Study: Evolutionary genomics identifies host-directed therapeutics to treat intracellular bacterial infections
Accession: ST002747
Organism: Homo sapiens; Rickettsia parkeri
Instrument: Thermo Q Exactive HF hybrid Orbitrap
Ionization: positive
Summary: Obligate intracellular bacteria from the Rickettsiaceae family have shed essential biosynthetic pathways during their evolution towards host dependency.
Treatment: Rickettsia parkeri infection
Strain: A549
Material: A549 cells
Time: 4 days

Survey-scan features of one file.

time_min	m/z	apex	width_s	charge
3.73	385.2734	5.8e6	3	1
3.73	889.4987	5.6e6	3	1
3.73	564.4024	3.1e6	4	1
3.73	867.5168	2.9e6	3	1
3.73	774.5641	2.7e6	3	1
3.73	784.5846	1.8e6	3	1
3.73	968.6373	1.2e6	3	1
3.73	912.5742	1.1e6	3	1
3.73	954.6216	1.1e6	3	1
3.74	746.5692	8.4e5	2	-
3.74	722.5331	2.3e6	3	1
3.77	810.5280	9.1e6	5	1
3.77	734.5692	3.1e6	4	1
3.77	815.4835	2.3e6	6	1
3.77	793.5013	1.4e6	5	1
3.77	786.6001	1.7e6	5	1
3.77	702.2134	1.1e6	3	1
3.77	837.4654	9.0e5	6	1
3.78	736.5844	3.1e6	3	1
3.79	697.6579	2.7e6	2	1
3.79	536.4439	2.3e6	3	1
3.79	905.5745	1.1e6	3	1
3.79	321.3149	1.1e6	2	1
3.80	419.3154	1.7e6	4	1
3.80	758.5685	1.5e6	3	1
3.80	311.2578	1.4e6	7	1
3.80	236.1677	9.2e5	5	1
3.80	564.4388	2.1e6	3	1
3.80	695.5097	1.5e6	3	1
3.81	760.5851	6.8e6	5	1
3.82	650.4758	4.6e6	4	1
3.82	762.5643	9.4e5	3	1
3.82	782.5677	8.2e5	5	1
3.84	750.5626	1.4e6	6	1
3.85	762.6004	1.1e7	4	1
3.85	886.5592	1.6e6	3	1
3.85	722.5338	9.8e5	3	1
3.85	785.5868	9.4e5	4	-
3.85	736.5130	1.5e6	7	1
3.86	776.5796	6.0e6	5	1
3.87	566.4545	9.6e6	3	1
3.88	860.5437	2.5e6	3	1
3.88	836.5437	1.1e7	4	1
3.88	841.4989	2.7e6	4	1
3.88	862.5577	1.5e6	3	1
3.88	337.2735	1.4e6	5	1
3.88	819.5172	1.4e6	3	1
3.88	863.4814	8.6e5	4	1
3.89	748.5489	5.0e6	4	1
3.89	436.4148	3.0e6	3	1
3.89	592.4702	1.2e6	3	1
3.89	523.5198	1.2e6	3	1
3.89	481.4728	1.1e6	3	1
3.89	537.5357	9.8e5	3	1
3.89	494.4682	9.2e5	3	1
3.90	806.5543	2.2e6	4	1
3.91	620.4653	1.1e6	4	1
3.91	384.3836	3.2e6	3	1
3.91	698.4738	1.1e6	7	1
3.92	522.3921	2.4e6	4	1
3.97	750.5642	3.0e6	3	1
3.97	824.5303	2.7e6	5	1
3.97	700.4913	1.0e6	18	1
3.97	661.5282	8.6e6	3	1
3.97	762.6005	4.7e6	4	-
3.98	547.4720	1.2e6	5	1
3.99	886.5596	1.0e7	3	1
3.99	802.5955	3.3e6	4	1
3.99	762.5295	2.4e6	8	1
3.99	891.5147	1.7e6	4	1
3.99	385.2736	1.5e6	4	1
3.99	699.5441	1.2e6	4	1
3.99	387.2894	1.0e6	3	1
3.99	869.5323	1.0e6	3	1
3.99	786.6005	2.4e6	4	1
4.00	784.5489	1.2e6	3	1
4.01	804.6089	1.2e6	4	1
4.02	862.5596	4.2e6	3	1
4.02	934.6408	1.2e6	3	1
4.02	874.5464	1.1e6	8	1
4.02	706.4654	1.0e6	6	1
4.02	774.2809	9.8e5	4	1
4.02	867.5145	9.4e5	3	1
4.02	436.4150	3.8e6	3	1
4.02	547.5198	1.6e6	3	1
4.02	523.5199	1.6e6	3	1
4.02	537.5356	1.1e6	3	1
4.02	536.5043	9.4e5	6	1
4.03	494.4681	1.6e6	3	1
4.03	481.4729	1.4e6	3	1
4.04	788.6158	3.3e6	4	1
4.04	750.5643	2.3e6	4	1
4.04	726.5070	2.0e6	21	1
4.04	834.6324	8.1e5	4	1
4.05	798.5626	4.5e6	4	1
4.05	719.5701	1.8e6	6	1
4.05	772.5504	1.2e6	4	1
4.06	724.4892	3.0e6	8	1
4.06	462.4306	1.0e6	4	1
4.07	774.5646	5.1e6	6	1
4.07	687.5438	3.0e6	4	1
4.07	788.5450	2.2e6	12	-
4.07	698.4740	1.5e6	3	1
4.07	780.5397	1.4e6	4	1
4.07	664.4911	1.3e6	3	1
4.09	691.5391	1.2e6	4	1
4.10	636.4961	1.2e6	4	1
4.11	736.5122	1.3e6	3	1
4.11	547.4720	9.7e5	4	1
4.11	812.5437	8.9e6	4	1
4.11	817.4990	1.6e6	4	1
4.11	795.5167	1.5e6	3	1
4.11	313.2734	1.4e6	4	1
4.12	752.5223	7.1e6	6	1
4.12	711.3447	1.8e6	4	1
4.12	888.5752	1.3e6	4	1
4.13	760.5555	1.5e6	8	1
4.14	1378.7819	3.0e6	4	1
4.15	1356.8001	5.3e6	4	1
4.15	1373.8263	3.4e6	4	1
4.15	538.4831	2.3e6	3	1
4.15	512.4674	1.4e6	4	1
4.16	301.7914	9.7e5	4	-
4.16	580.4701	4.0e6	3	1
4.16	732.4811	1.9e6	9	1
4.16	784.5847	1.8e6	4	-
4.16	812.6144	1.4e6	6	1
4.17	717.5544	9.1e6	4	1
4.17	843.5144	4.6e6	5	1
4.17	800.5795	3.8e6	7	1
4.17	738.5291	2.9e6	4	1
4.17	762.6003	2.3e6	4	-
4.17	721.5014	1.4e6	4	1
4.17	789.5480	1.2e6	11	-
4.17	782.5731	9.0e5	6	1
4.18	385.2735	7.9e6	4	1
4.18	663.5150	2.1e6	8	1
4.18	803.5204	1.9e6	4	1
4.19	908.6378	2.6e6	4	1
4.19	781.5431	2.3e6	4	-
4.19	700.4914	1.7e6	4	1
4.19	732.5560	1.4e6	8	-
4.19	879.5854	1.2e6	3	1
4.19	942.6072	9.4e5	4	1
4.20	339.2891	8.8e6	6	1
4.20	821.5327	8.5e6	4	1
4.20	866.5906	3.3e6	4	1
4.20	1549.0470	3.3e6	4	1
4.20	922.6529	2.9e6	4	1
4.20	1523.0307	1.9e6	4	1
4.20	810.6006	1.5e6	15	1
4.20	786.6019	1.4e6	3	1
4.20	740.5214	1.4e6	13	1
4.20	763.6039	1.2e6	5	-
4.20	814.6305	1.2e6	4	1
4.20	734.5686	2.4e6	5	1
4.20	764.6148	2.3e6	4	1
4.20	1170.7474	1.7e6	3	1
4.21	1175.7028	1.7e6	3	1
4.22	828.6108	1.8e6	4	-
4.22	569.5144	1.1e6	2	-
4.22	788.6163	5.5e6	7	1
4.22	712.5269	3.2e6	3	1
4.22	1496.0689	2.3e6	4	1
4.22	660.4960	1.7e6	4	1
4.22	1518.0483	8.7e5	3	1
4.22	808.5121	8.5e5	3	-
4.23	301.7961	2.0e6	4	-
4.24	778.5916	3.8e6	8	1
4.24	311.2577	3.0e6	7	-
4.24	786.5714	2.0e6	11	-
4.24	829.6141	1.1e6	3	-
4.24	714.5063	9.6e5	14	-
4.25	1422.0525	2.4e6	3	-
4.25	1377.0417	2.0e6	3	1
4.25	676.6012	1.6e6	3	-
4.25	674.5355	1.4e6	3	-
4.25	808.5840	1.2e6	5	1
4.25	1430.0188	9.6e5	4	1
4.25	713.4986	9.3e5	4	-
4.25	746.5338	9.2e5	9	-
4.25	1350.0792	8.3e6	3	1
4.25	1403.0588	5.0e6	3	1
4.25	675.8512	1.9e6	3	-
4.25	675.2240	1.9e6	5	1
4.25	733.5967	1.5e6	4	-
4.25	1444.0336	1.0e6	4	-
4.26	765.5474	6.0e6	8	-
4.26	662.5118	5.0e6	8	-
4.26	676.4917	1.3e6	3	-
4.26	1453.0691	1.2e6	3	-
4.26	824.5798	9.9e5	21	-
4.27	566.4183	6.7e6	4	1
4.27	784.5849	2.2e6	5	-
4.27	348.2016	1.8e6	95	-
4.27	1423.0572	1.4e6	4	-
4.27	751.5083	9.9e5	13	-
4.27	708.5541	9.7e5	4	-
4.28	592.4341	2.5e6	4	1
4.28	888.5737	1.7e6	5	-
4.28	828.5536	1.5e6	4	1
4.28	365.3049	1.3e6	7	-
4.28	759.4993	1.2e6	11	-
4.28	787.5761	9.7e5	7	-
4.28	1445.0388	9.6e5	4	1
4.28	686.5114	8.4e5	7	-
4.28	864.5747	9.0e6	5	1
4.28	790.6311	3.2e6	5	1
4.28	879.5730	8.6e5	3	-
4.28	847.5481	8.6e5	3	1
4.29	785.5878	1.0e6	5	-
4.29	726.5430	9.5e5	5	-
4.30	769.4995	1.1e6	5	-
4.30	850.5439	6.2e6	4	1
4.30	750.5056	2.6e6	13	-
4.30	889.5764	8.2e5	4	-
4.31	747.5163	4.3e6	8	1
4.31	573.4877	2.1e6	4	1
4.31	826.5938	1.8e6	6	1
4.31	686.4744	1.7e6	4	-
4.31	760.5873	1.6e6	11	-
4.31	833.5181	1.5e6	2	1
4.31	942.5811	1.1e6	2	-
4.31	883.5326	9.1e5	2	-
4.32	1406.0202	7.7e6	4	1
4.32	900.5589	4.2e6	5	1
4.32	688.5267	3.7e6	13	-
4.32	736.4909	3.7e6	4	1
4.32	1456.0331	2.5e6	4	1
4.32	758.4971	2.1e6	14	-
4.32	766.5424	2.0e6	11	-
4.32	1394.0209	1.7e6	4	-
4.32	1425.0157	1.6e6	3	1
4.32	392.2279	1.6e6	94	-
4.32	841.5792	1.5e6	4	-
4.32	1454.0746	1.4e6	4	-
4.32	687.5439	8.1e5	4	-
4.33	736.5584	4.6e6	5	1
4.33	691.5103	3.1e6	4	1
4.33	1455.0878	2.8e6	4	-
4.33	758.5702	2.0e6	5	1
4.33	1482.1166	2.0e6	3	1
4.33	722.5417	1.5e6	5	-
4.33	765.6123	1.4e6	4	-
4.33	313.2733	9.3e5	4	-
4.33	1429.0733	3.0e6	4	1
4.33	687.4778	8.7e5	2	-
4.33	716.4656	8.1e5	4	-
4.34	750.5646	1.1e7	4	1
4.34	678.1841	2.3e6	4	-
4.34	678.8141	1.2e6	5	-
4.34	701.8786	1.0e6	3	-
4.35	1402.1131	6.6e6	3	1
4.35	701.2210	2.1e6	4	1
4.35	1395.0257	1.7e6	4	1
4.35	689.5304	1.6e6	12	-
4.35	686.5099	1.2e6	4	-
4.35	1451.0313	1.1e6	6	-
4.35	1480.0927	1.1e6	2	-
4.35	1537.0293	1.0e6	3	-
4.36	723.5414	1.0e7	5	1
4.36	1505.1027	1.2e6	4	-
4.36	719.5700	8.7e5	6	-
4.36	801.6487	1.3e6	7	-
4.36	1474.0823	1.1e6	3	1
4.36	767.5419	9.3e5	8	-
4.36	735.5733	8.6e5	4	-
4.37	802.5949	3.6e6	4	1
4.37	1482.0497	2.3e6	3	1
4.37	1456.0965	1.4e6	4	-
4.37	824.5792	1.4e6	3	-
4.37	1560.0859	1.1e6	2	-
4.38	1382.0211	4.6e6	3	1
4.38	650.5115	4.5e6	4	1
4.38	808.5120	2.3e6	5	-
4.38	708.4803	1.2e6	3	-
4.38	649.5187	9.4e5	2	-
4.38	732.5526	9.1e5	3	-
4.39	926.5748	4.6e6	4	1
4.39	776.5175	1.6e6	3	-
4.39	430.3780	1.2e6	2	-
4.39	1558.0802	8.4e5	2	-
4.39	826.5429	7.9e6	5	1
4.39	773.5310	5.4e6	5	1
4.39	814.5583	5.0e6	5	1
4.39	1405.0742	4.0e6	8	1
4.39	337.2734	3.4e6	6	-
4.39	429.3724	2.2e6	3	-
4.39	814.6311	1.1e6	4	-
4.40	1508.0685	6.5e6	4	1
4.40	1478.0495	4.1e6	4	1
4.40	809.5155	2.6e6	5	1
4.40	1420.0354	2.6e6	3	-
4.40	748.5553	1.9e6	4	1
4.40	550.4913	1.4e6	6	-
4.40	1511.0768	1.3e6	3	-
4.40	1501.0463	1.2e6	6	1
4.40	1435.0459	1.1e6	7	-
4.41	1432.0361	7.3e6	4	1
4.41	301.7927	4.8e6	7	-
4.41	763.5758	2.8e6	6	-
4.41	704.2253	1.4e6	2	-
4.41	704.1981	3.6e6	5	-
4.41	791.6270	2.2e6	6	1
4.41	704.8258	1.8e6	3	-
4.41	738.5432	1.8e6	4	-
4.41	830.6278	1.5e6	3	-
4.41	662.4776	1.2e6	5	-
4.42	704.8623	4.4e6	6	-
4.42	1477.0473	4.2e6	4	-
4.42	807.5632	2.1e6	8	-
4.42	734.5702	1.6e6	9	-
4.42	785.5138	1.1e6	6	-
4.42	352.2544	1.0e6	2	-
4.43	599.5039	9.2e6	4	1
4.43	1563.0461	5.4e6	3	1
4.43	805.6451	2.4e6	3	-
4.43	431.3519	2.0e6	3	-
4.43	1407.0810	1.7e6	8	-
4.43	715.5120	1.6e6	4	-
4.43	352.0033	1.2e6	3	-
4.43	464.4465	1.1e6	2	-
4.43	352.0143	1.1e6	2	-
4.44	835.5334	8.5e6	6	1
4.44	762.5734	6.7e6	6	-
4.44	1539.0469	4.5e6	6	1
4.44	703.4460	3.3e6	7	-
4.44	1438.0083	2.7e6	4	1
4.44	859.5333	7.2e6	3	1
4.44	834.5287	2.4e6	4	-
4.44	1446.0536	2.1e6	9	-
4.45	1569.0225	1.7e6	2	-
4.46	742.5378	1.1e7	8	1
4.46	594.4854	4.9e6	3	1
4.46	301.7977	4.1e6	2	-
4.46	622.4802	2.1e6	3	-
4.47	714.5435	4.3e6	9	-
4.47	776.5196	9.7e5	2	-
4.48	1431.0891	2.8e6	2	-
4.49	705.4529	4.4e6	7	-
4.49	1503.0618	2.2e6	7	-
4.49	764.5574	2.1e6	4	-
4.50	885.5480	1.0e7	5	1
4.50	426.4305	5.2e6	4	1
4.50	705.8726	2.8e6	4	-
4.50	1566.0666	2.7e6	8	-
4.50	784.5133	5.7e6	6	1
4.50	1589.0639	5.1e6	4	1
4.50	704.1650	3.4e6	11	-
4.50	1527.0601	1.7e6	3	1
4.50	1435.1629	1.6e6	3	-
4.51	840.5739	1.0e7	5	1
4.51	704.5806	8.0e6	9	-
4.51	704.4294	4.5e6	8	-
4.51	730.1893	3.3e6	3	1
4.51	550.4908	2.8e6	5	-
4.51	704.6361	2.1e6	2	-
4.51	705.1904	2.0e6	3	-
4.51	726.5422	1.9e6	7	-
4.52	1464.0241	4.8e6	5	1
4.52	738.5283	4.7e6	4	-
4.52	905.5848	3.2e6	5	-
4.52	1504.0672	1.9e6	6	-
4.53	672.5407	1.7e6	3	-
4.53	1393.0767	4.4e6	2	1
4.54	1484.0677	8.1e6	7	1
4.54	676.5271	7.7e6	4	1
4.54	1423.0511	1.8e6	2	-
4.55	348.2011	1.5e6	3	-
4.55	762.5132	8.6e6	8	1
4.55	816.5747	7.2e6	5	1
4.55	549.4878	6.1e6	4	-
4.55	1565.0592	3.1e6	11	-
4.55	798.5271	1.7e6	4	-
4.55	739.5317	1.7e6	3	-
4.55	725.0211	1.2e6	4	-
4.56	662.4753	8.2e6	10	1
4.56	731.8943	2.7e6	6	-
4.56	799.5476	1.6e6	3	-
4.57	721.5866	5.5e6	3	1
4.57	730.2006	3.9e6	5	-
4.57	864.5606	2.9e6	4	-
4.57	732.6656	2.3e6	9	-
4.57	736.0847	1.9e6	2	-
4.57	730.8350	1.3e6	4	-
4.58	810.5284	1.0e7	12	1
4.58	729.4031	4.9e6	5	-
4.58	817.6430	2.4e6	11	-
4.58	1560.0989	2.0e6	3	1
4.58	365.0106	2.0e6	5	-
4.58	1592.0818	1.7e6	12	-
4.58	832.6621	1.2e6	3	-
4.58	752.5193	1.1e7	9	1
4.58	1477.0476	2.7e6	4	1
4.58	1472.0668	1.8e6	4	-
4.58	365.2618	1.6e6	8	-
4.59	1490.0407	6.6e6	4	1
4.59	788.5919	4.0e6	5	-
4.59	731.1763	3.1e6	5	-
4.59	1342.4016	2.8e6	5	-
